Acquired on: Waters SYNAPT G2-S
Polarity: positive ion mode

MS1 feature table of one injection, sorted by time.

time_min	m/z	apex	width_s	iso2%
2.91	246.169	1.2e3	12	-
2.91	283.164	7.0e2	33	-
2.91	241.154	5.9e2	9	-
2.91	759.219	5.6e2	43	-
2.91	226.107	5.1e2	34	-
2.91	246.134	4.5e2	28	-
2.93	283.110	1.0e3	41	-
2.93	181.133	6.7e2	18	-
2.93	222.112	6.2e2	20	-
2.93	266.162	4.2e2	11	-
2.95	256.154	1.4e3	10	-
2.95	225.123	1.4e3	7	-
2.95	305.160	6.6e2	22	-
2.95	328.173	5.0e2	6	-
2.95	205.097	4.7e2	19	-
2.95	269.118	3.9e2	12	-
2.96	143.030	7.0e2	21	-
2.96	274.109	4.8e2	9	-
2.99	189.053	8.0e2	29	-
2.99	225.160	6.8e2	18	-
2.99	544.123	6.3e2	14	-
2.99	319.177	5.6e2	8	-
2.99	264.054	5.6e2	22	-
2.99	284.973	4.9e2	29	-
2.99	299.127	4.6e2	30	-
2.99	269.008	4.4e2	13	-
2.99	175.123	4.0e2	24	-
3.01	190.050	1.7e3	9	-
3.01	132.044	1.4e3	13	-
3.01	151.039	1.2e3	11	-
3.01	244.098	8.0e2	17	-
3.01	241.118	6.4e2	22	-
3.01	223.144	6.3e2	39	-
3.01	281.079	5.4e2	10	-
3.01	302.197	5.0e2	19	-
3.01	268.165	5.0e2	31	-
3.01	294.143	4.6e2	11	-
3.01	296.195	4.5e2	21	-
3.01	283.121	4.3e2	5	-
3.01	183.075	4.2e2	14	-
